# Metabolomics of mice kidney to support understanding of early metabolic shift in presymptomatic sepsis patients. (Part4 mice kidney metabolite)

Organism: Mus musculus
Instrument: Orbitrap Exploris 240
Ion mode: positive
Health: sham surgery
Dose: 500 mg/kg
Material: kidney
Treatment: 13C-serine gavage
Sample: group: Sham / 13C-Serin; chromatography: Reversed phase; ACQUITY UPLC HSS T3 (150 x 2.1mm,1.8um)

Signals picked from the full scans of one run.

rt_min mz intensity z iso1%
7.13 228.232 4.1e5 - -
7.13 852.942 4.1e5 - -
7.13 754.564 3.9e5 - -
7.13 769.884 3.4e5 - -
7.13 661.866 3.2e5 - -
7.13 163.977 2.1e5 - -
7.14 821.207 1.4e6 2 157
7.14 894.291 1.0e6 - -
7.14 639.355 8.9e5 - -
7.14 533.341 8.6e5 - -
7.14 845.918 6.9e5 2 79
7.14 691.245 6.3e5 - -
7.14 639.210 4.9e5 - -
7.14 806.787 4.7e5 - -
7.14 564.281 4.3e5 3 102
7.14 754.733 4.3e5 - -
7.14 657.372 3.6e5 - -
7.15 229.228 9.4e5 - -
7.15 555.355 8.2e5 - -
7.15 219.138 6.2e5 - -
7.15 229.143 6.0e5 - -
7.15 301.162 5.1e5 - -
7.15 335.134 5.1e5 - -
7.15 863.810 4.1e5 - -
7.15 847.964 2.8e5 - -
7.16 764.745 1.5e6 3 90
7.16 675.567 1.3e6 - -
7.16 688.271 1.2e6 2 56
7.16 764.633 1.2e6 3 142
7.16 688.672 1.2e6 - -
7.16 688.572 1.2e6 - -
7.16 750.740 1.0e6 - -
7.16 675.467 9.1e5 - -
7.16 764.522 8.3e5 3 168
7.16 675.768 8.0e5 - -
7.16 675.367 7.9e5 2 53
7.16 697.899 7.5e5 - -
7.16 860.340 7.1e5 - -
7.16 844.332 6.2e5 - -
7.16 860.587 6.1e5 - -
7.16 844.459 6.1e5 - -
7.16 740.413 6.0e5 - -
7.16 675.266 5.6e5 - -
7.16 819.065 5.5e5 - -
7.16 819.267 5.2e5 - -
7.16 241.141 3.3e5 - -
7.16 724.399 3.0e5 - -
7.16 859.965 3.0e5 - -
7.17 688.371 1.6e6 - -
7.17 688.472 1.5e6 - -
7.17 777.421 1.3e6 - -
7.17 777.197 1.0e6 3 89
7.17 750.296 9.4e5 3 129
7.17 865.473 8.8e5 3 112
7.17 750.183 7.9e5 3 201
7.17 675.667 7.7e5 - -
7.17 577.367 7.7e5 - -
7.17 860.212 7.3e5 - -
7.17 844.207 7.0e5 - -
7.17 860.464 5.8e5 - -
7.17 716.832 5.8e5 - -
7.17 688.171 5.3e5 - -
7.17 321.131 4.7e5 - -
7.17 358.270 4.6e5 - -
7.17 107.085 4.4e5 - -
7.17 626.065 4.2e5 - -
7.17 169.122 3.7e5 - -
7.17 830.658 3.7e5 - -
7.17 700.182 3.4e5 - -
7.17 860.844 3.3e5 - -
7.17 783.409 2.9e5 - -
7.17 429.307 2.7e5 - -
7.17 822.922 2.5e5 2 121
7.17 780.434 2.5e5 - -
7.17 163.075 2.3e5 - -
7.17 81.070 1.7e5 - -
7.18 777.311 1.0e6 - -
7.18 699.680 1.0e6 - -
7.18 378.239 9.5e5 - -
7.18 699.880 8.6e5 - -
7.18 699.781 8.3e5 - -
7.18 699.481 4.6e5 2 129
7.18 777.756 4.4e5 - -
7.18 777.088 4.0e5 - -
7.18 888.487 3.5e5 - -
7.18 717.055 3.5e5 - -
7.18 223.130 3.1e5 - -
7.18 834.440 3.1e5 - -
7.18 659.858 2.7e5 - -
7.18 195.099 2.4e5 - -
7.19 711.189 1.3e6 - -
7.19 344.255 1.2e6 - -
7.19 672.785 1.0e6 - -
7.19 710.989 1.0e6 - -
7.19 711.289 9.4e5 - -
7.19 789.763 9.0e5 3 101
7.19 699.580 7.2e5 2 71
7.19 790.320 6.8e5 - -
7.19 789.651 5.3e5 - -
7.19 733.286 5.1e5 - -
7.19 733.173 4.8e5 - -
7.19 680.386 4.2e5 - -
7.19 733.395 3.9e5 - -
7.19 803.434 3.3e5 - -
7.19 680.134 3.3e5 2 118
7.19 824.442 2.9e5 - -
7.21 672.384 1.5e6 - -
7.21 672.584 1.5e6 - -
7.21 711.088 1.4e6 - -
7.21 789.986 1.3e6 - -
7.21 588.831 1.2e6 2 65
7.21 789.874 1.1e6 - -
7.21 842.971 1.1e6 2 60
7.21 839.977 9.2e5 - -
7.21 843.222 8.3e5 - -
7.21 840.979 8.3e5 - -
7.21 672.183 7.7e5 - -
7.21 701.404 7.7e5 - -
7.21 790.211 7.6e5 - -
7.21 672.985 6.6e5 - -
7.21 710.888 6.6e5 2 88
7.21 701.652 5.6e5 - -
7.21 560.654 5.5e5 - -
7.21 560.487 5.2e5 3 75
7.21 710.789 4.7e5 - -
7.21 888.734 4.4e5 - -
7.21 888.608 4.3e5 - -
7.21 415.292 4.0e5 - -
7.21 726.803 3.7e5 - -
7.21 726.516 3.5e5 - -
7.21 111.092 1.7e5 - -
7.22 756.830 1.6e6 - -
7.22 630.692 1.1e6 - -
7.22 858.236 1.0e6 - -
7.22 757.030 9.9e5 - -
7.22 756.229 9.1e5 - -
7.22 630.525 8.9e5 - -
7.22 686.591 7.9e5 - -
7.22 857.987 7.8e5 2 82
7.22 686.791 7.3e5 - -
7.22 686.992 5.4e5 - -
7.22 619.343 5.3e5 2 72
7.22 857.734 5.2e5 1 63
7.22 273.167 4.3e5 - -
7.22 686.391 3.7e5 - -
7.22 845.432 2.9e5 - -
7.22 758.397 2.5e5 - -
7.22 572.327 2.4e5 - -
7.22 211.133 1.8e5 - -
7.23 945.285 9.0e5 2 92
7.23 562.571 8.5e5 - -
7.23 813.446 7.1e5 3 188
7.23 562.321 6.4e5 2 109
7.23 945.536 6.2e5 - -
7.23 869.235 4.4e5 - -
7.23 770.258 4.2e5 3 80
7.23 687.193 4.2e5 - -
7.23 757.084 4.0e5 - -
7.23 606.326 3.9e5 - -
7.23 759.954 3.3e5 - -
7.23 830.456 3.3e5 - -
7.23 825.712 3.0e5 - -
7.23 117.091 2.8e5 - -
7.23 207.159 2.7e5 - -
7.23 770.754 2.4e5 - -
7.24 782.612 1.2e6 - -
7.24 782.714 1.1e6 - -
7.24 782.514 9.2e5 - -
7.24 782.813 8.1e5 - -
7.24 782.413 7.1e5 2 100
7.24 869.349 5.8e5 - -
7.24 777.436 4.2e5 2 146
7.24 869.793 3.7e5 - -
7.24 101.060 3.1e5 - -
7.24 824.951 2.9e5 - -
7.24 330.239 2.9e5 - -
7.25 155.047 1.2e6 - -
7.25 199.094 1.0e6 - -
7.25 103.039 1.0e6 - -
7.25 177.112 1.0e6 - -
7.25 354.179 7.1e5 - -
7.25 127.015 5.4e5 - -
7.25 689.394 4.4e5 - -
7.25 356.254 3.3e5 - -
7.25 741.982 2.7e5 - -
7.26 392.255 4.1e5 - -
7.26 622.348 3.2e5 - -
7.26 141.091 1.7e5 - -
7.27 613.429 1.5e6 - -
7.27 88.021 1.0e6 - -
7.27 179.107 7.3e5 - -
7.27 669.112 7.0e5 - -
7.27 179.961 5.6e5 - -
7.27 181.071 5.4e5 - -
7.27 863.469 4.9e5 - -
7.27 163.060 4.4e5 - -
7.27 863.214 4.1e5 - -
7.27 669.363 3.9e5 - -
7.27 869.483 3.5e5 2 107
7.27 689.594 2.8e5 - -
7.27 811.423 2.4e5 - -
7.27 778.200 1.6e5 - -
7.28 532.327 1.2e6 3 90
7.28 151.112 8.9e5 - -
7.28 189.112 6.5e5 - -
7.28 133.101 5.6e5 - -
7.28 819.100 5.4e5 3 83
7.28 223.130 5.3e5 - -
7.28 202.144 4.6e5 - -
7.28 843.982 4.5e5 - -
7.28 93.070 4.1e5 - -
7.28 797.985 4.0e5 - -
7.28 854.586 3.8e5 - -
7.28 685.087 3.8e5 - -
7.28 183.102 3.3e5 - -
7.28 675.388 3.3e5 - -
7.28 675.587 2.6e5 - -
7.28 739.682 2.4e5 - -
7.28 88.968 1.6e5 - -
7.29 842.053 1.1e6 - -
7.29 842.252 1.1e6 - -
7.29 776.254 8.8e5 - -
7.29 225.043 7.9e5 - -
7.29 171.102 6.4e5 - -
7.29 203.128 6.4e5 - -
7.29 776.149 6.0e5 - -
7.29 776.094 6.0e5 - -
7.29 819.212 5.9e5 - -
7.29 842.453 5.8e5 - -
7.29 701.878 5.2e5 - -
7.29 737.391 5.1e5 - -
7.29 819.156 5.0e5 - -
7.29 123.117 4.6e5 - -
7.29 769.330 4.3e5 - -
7.29 737.591 4.0e5 - -
7.29 737.441 3.9e5 - -
7.29 737.489 3.4e5 - -
7.29 737.291 3.4e5 - -
7.29 737.540 3.1e5 - -
7.29 854.476 2.7e5 3 167
7.29 867.574 2.6e5 - -
7.29 867.337 2.6e5 - -
7.29 761.793 1.7e5 - -
7.31 776.412 6.0e5 - -
7.31 626.868 4.8e5 - -
7.31 776.358 4.4e5 - -
7.31 195.138 3.9e5 - -
7.31 819.490 3.0e5 - -
7.31 210.110 1.8e5 - -
7.32 776.306 7.8e5 1 39
7.32 819.323 7.2e5 - -
7.32 867.458 4.2e5 - -
7.32 820.655 2.7e5 - -
7.32 213.149 2.4e5 - -
7.32 264.873 1.8e5 - -
7.32 130.159 1.8e5 - -
7.33 155.107 8.5e5 - -
7.33 819.267 6.3e5 - -
7.33 185.115 6.0e5 - -
7.33 195.099 5.6e5 - -
7.33 443.323 5.6e5 - -
7.33 83.085 5.2e5 - -
7.33 776.199 4.8e5 - -
7.33 819.378 4.4e5 - -
7.33 109.101 4.2e5 - -
7.33 173.117 4.1e5 - -
7.33 804.205 3.4e5 2 93
7.33 819.546 3.3e5 - -
7.33 314.850 1.9e5 - -
7.34 358.270 1.5e6 - -
7.34 380.252 6.8e5 - -
7.35 129.091 6.8e5 - -
7.35 729.805 4.1e5 - -
7.35 809.093 2.8e5 - -
7.36 645.373 1.2e6 2 74
7.36 198.149 1.1e6 - -
7.36 569.983 8.0e5 3 106
7.36 236.907 1.8e5 - -
7.38 89.071 1.5e6 - -
7.38 177.127 5.5e5 - -
7.38 854.148 5.5e5 - -
7.38 186.149 4.2e5 - -
7.38 789.420 4.1e5 - -
7.38 838.312 3.0e5 - -
7.39 222.146 1.3e6 - -
7.39 207.159 1.1e6 - -
7.39 183.138 1.0e6 - -
7.39 201.149 5.9e5 - -
7.40 265.070 1.6e6 - -
7.40 95.085 1.0e6 - -
7.40 761.844 6.4e5 - -
7.40 792.418 2.6e5 - -
7.42 289.212 1.2e6 - -
7.42 903.258 5.8e5 - -
7.43 828.694 7.6e5 - -
7.43 636.694 6.3e5 - -
7.44 663.559 1.7e6 - -
7.44 828.945 1.5e6 - -
7.44 829.197 1.4e6 - -
7.44 355.137 1.4e6 - -
7.44 663.358 1.2e6 - -
7.44 812.458 8.7e5 2 104
7.44 818.434 2.9e5 - -
7.44 780.404 2.6e5 - -
7.44 199.180 2.5e5 - -
7.45 778.072 1.1e6 - -
7.45 778.185 9.9e5 - -
7.45 875.207 8.0e5 - -
7.45 778.521 6.4e5 - -
7.45 875.080 6.2e5 - -
7.45 875.458 6.0e5 - -
7.45 777.961 5.8e5 - -
7.45 625.674 4.3e5 - -
7.45 762.241 4.2e5 - -
7.46 728.807 1.5e6 - -
7.46 728.205 1.1e6 - -
7.46 729.008 1.1e6 - -
7.46 651.753 1.0e6 - -
7.46 652.355 1.0e6 - -
7.46 814.439 1.0e6 2 157
7.46 652.555 8.7e5 - -
7.46 607.339 6.7e5 - -
7.46 372.286 5.1e5 - -
7.49 646.028 1.1e6 - -
7.50 781.619 1.5e6 - -
7.50 782.022 1.5e6 - -
7.50 651.518 1.4e6 - -
7.50 782.219 1.0e6 - -
7.50 776.035 1.0e6 - -
7.50 167.107 3.9e5 - -
7.53 293.196 4.6e5 - -
7.56 212.165 1.4e6 - -
7.57 158.027 1.5e6 - -
7.57 236.072 1.3e6 - -
7.58 151.112 4.2e5 - -
7.58 83.085 3.8e5 - -
7.59 347.170 1.1e6 - -
7.59 268.188 9.2e5 - -
7.60 798.775 1.4e6 - -
7.60 799.140 1.4e6 - -
7.60 743.625 1.3e6 - -
7.60 619.855 1.2e6 - -
7.60 799.231 1.1e6 - -
7.60 743.425 1.0e6 - -
7.60 619.688 9.8e5 3 90
7.60 798.687 9.5e5 - -
7.60 619.521 5.6e5 - -
7.60 227.127 2.5e5 - -
7.61 878.850 1.6e6 - -
7.61 878.951 1.3e6 - -
7.61 878.553 1.2e6 2 79
7.61 207.138 6.8e5 - -
7.61 799.320 5.9e5 - -
7.61 879.149 5.5e5 - -
7.61 732.799 3.6e5 - -
7.63 203.128 1.2e6 - -
7.63 216.196 7.9e5 - -
7.63 225.110 5.5e5 - -
7.63 238.179 4.3e5 - -
7.64 181.122 8.8e5 - -
7.64 84.960 2.1e5 - -
7.65 549.344 8.5e5 - -
7.65 505.317 8.1e5 - -
7.65 527.330 7.1e5 - -
7.65 824.248 3.2e5 - -
7.66 205.143 1.3e6 - -
7.66 381.254 1.1e6 - -
7.66 163.977 2.1e5 - -
7.67 683.211 1.6e6 - -
7.67 241.141 7.1e5 - -
7.67 186.149 7.1e5 - -
7.67 223.133 5.0e5 - -
7.67 187.133 4.2e5 - -
7.67 169.122 2.9e5 - -
7.68 257.222 1.1e6 - -
7.68 337.116 8.1e5 - -
7.68 144.138 6.5e5 - -
7.68 315.134 6.0e5 - -
7.68 201.149 3.2e5 - -
7.68 353.266 2.9e5 - -
7.68 372.244 1.9e5 - -
7.69 384.296 8.3e5 - -
7.69 367.269 7.6e5 - -
7.69 163.075 7.0e5 - -
7.69 271.190 2.0e5 - -
7.70 381.298 2.7e5 - -
7.71 259.238 1.6e6 - -
7.71 682.291 2.7e5 - -
7.71 257.211 2.4e5 - -
7.71 123.080 2.0e5 - -
7.72 217.122 1.3e6 - -
7.72 245.175 2.5e5 - -
7.74 299.062 1.2e6 - -
7.74 529.385 5.9e5 - -
7.75 495.224 1.1e6 - -
7.75 113.060 8.2e5 - -
7.76 243.195 1.5e6 - -
7.76 891.356 1.4e6 2 109
7.76 891.258 1.3e6 2 103
7.76 177.055 1.2e6 - -
